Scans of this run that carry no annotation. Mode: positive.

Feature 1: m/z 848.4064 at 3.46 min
peaks = [(115.0580, 5), (181.0758, 6), (209.0730, 8), (226.1009, 12), (229.1376, 4), (244.1126, 5), (263.1242, 7), (341.1710, 20), (434.1982, 9), (526.2319, 5), (590.2801, 5), (631.3027, 5), (663.8139, 12), (664.3161, 7), (664.8167, 5), (677.8157, 8), (678.3146, 7), (783.8752, 5), (784.3757, 5), (839.3932, 6), (839.8892, 5), (848.4050, 100)]

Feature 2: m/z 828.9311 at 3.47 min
peaks = [(115.0578, 7), (198.1037, 5), (209.0729, 5), (226.1009, 20), (244.1128, 31), (245.1144, 5), (323.1602, 8), (341.1716, 100), (342.1742, 19), (395.2209, 8), (406.2012, 8), (434.1971, 22), (435.2009, 6), (436.2499, 7), (488.2465, 6), (526.2662, 13), (531.2536, 8), (616.3439, 5), (644.3400, 9), (645.3424, 10), (673.3386, 21), (674.3429, 9)]

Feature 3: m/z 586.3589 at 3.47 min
peaks = [(70.0297, 12), (86.0637, 7), (183.1279, 33), (184.1311, 4), (211.1252, 48), (212.1283, 8), (217.1151, 5), (245.1116, 5), (263.1239, 100), (264.1271, 19), (306.2044, 4), (324.2166, 9), (376.2150, 4), (586.3580, 9)]

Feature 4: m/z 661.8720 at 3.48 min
peaks = [(70.0293, 11), (86.0636, 6), (120.0518, 9), (171.0545, 5), (183.1278, 14), (197.1085, 8), (211.1245, 6), (229.1365, 9), (245.0967, 100), (246.1007, 13), (263.1242, 18), (296.1839, 7), (298.1631, 10), (342.1706, 9), (360.1825, 26), (361.1842, 6), (397.2371, 16), (455.2589, 9), (496.3085, 19), (497.3114, 6), (583.3235, 16), (584.3265, 6)]

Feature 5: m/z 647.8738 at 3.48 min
peaks = [(70.0295, 7), (120.0522, 6), (169.1100, 6), (183.1281, 9), (195.0929, 5), (197.1078, 6), (211.1252, 9), (229.1372, 10), (230.0948, 5), (263.1238, 58), (264.1280, 9), (312.1819, 5), (360.1819, 100), (361.1861, 23), (362.1895, 4), (440.2436, 5), (502.7392, 5), (523.2827, 7), (541.2947, 12), (542.3010, 5)]

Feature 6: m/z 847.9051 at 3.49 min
peaks = [(70.0302, 8), (86.0630, 8), (120.0520, 12), (136.0481, 7), (181.0764, 7), (189.0666, 7), (197.1081, 6), (209.0731, 9), (211.1276, 8), (226.1014, 10), (244.1135, 11), (263.1239, 23), (341.1730, 22), (360.1826, 42), (361.1867, 8), (434.1993, 9), (502.7364, 7), (663.8138, 12), (664.3190, 9), (677.8095, 9), (678.3149, 8), (847.9030, 100)]

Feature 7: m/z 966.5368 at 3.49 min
peaks = [(263.1244, 16), (360.1826, 100), (361.1856, 22), (381.2057, 6), (409.2015, 16), (480.2776, 5), (508.2734, 21), (509.2765, 6), (607.3442, 8)]

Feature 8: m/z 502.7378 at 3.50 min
peaks = [(70.0300, 13), (120.0526, 72), (287.1254, 13), (323.1562, 16), (349.6530, 10), (358.6589, 21), (371.6680, 12), (380.6723, 18), (396.6946, 17), (397.1960, 13), (407.1873, 57), (407.6889, 30), (420.1958, 23), (420.6966, 12), (429.2016, 93), (429.7033, 54), (430.2032, 18), (474.1973, 12), (480.7244, 21), (481.2254, 16), (493.7309, 10), (502.7371, 100)]

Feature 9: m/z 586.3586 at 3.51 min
peaks = [(70.0300, 16), (86.0640, 9), (110.0416, 8), (120.0527, 7), (129.0750, 9), (166.0637, 4), (169.1108, 7), (183.1280, 36), (211.1249, 43), (212.1272, 6), (217.1146, 6), (226.1378, 5), (245.1075, 5), (263.1240, 100), (264.1271, 20), (306.2042, 4), (324.2177, 8), (376.2144, 5), (586.3587, 7)]

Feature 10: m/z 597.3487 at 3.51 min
peaks = [(86.0638, 28), (101.0402, 17), (116.0422, 61), (120.0532, 19), (169.1106, 17), (197.1083, 19), (199.0872, 18), (226.1015, 49), (227.0853, 54), (242.1336, 23), (296.1845, 23), (297.1746, 26), (298.1638, 58), (342.1707, 49), (345.7025, 20), (397.2370, 73), (398.2396, 21), (455.2602, 40), (496.3094, 100), (497.3137, 31), (583.3226, 30), (593.3647, 26)]

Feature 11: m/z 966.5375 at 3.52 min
peaks = [(263.1242, 17), (360.1826, 100), (361.1856, 22), (381.2054, 6), (409.2015, 17), (480.2771, 5), (508.2733, 20), (509.2757, 5), (607.3439, 7)]

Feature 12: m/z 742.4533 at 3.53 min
peaks = [(127.0593, 17), (155.0575, 51), (183.1280, 81), (211.1254, 100), (212.1284, 13), (217.1153, 14), (231.1528, 33), (245.1122, 15), (284.1256, 27), (302.1375, 26), (324.2172, 45), (370.2036, 12), (371.2003, 16), (399.1952, 31), (441.3013, 90), (442.3040, 25), (484.2881, 29), (512.2832, 31), (597.3746, 17), (625.3701, 32), (626.3736, 14), (742.4516, 36)]

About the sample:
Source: Staphylococcus sp.
Mass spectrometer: impact HD
Extract: SPE HLB, 100% MeOH elution
Material: culture extract of skin isolate
Setting: human skin isolate
Medium: TSB
Title: Human Skin Microbiome Isolates
Accession: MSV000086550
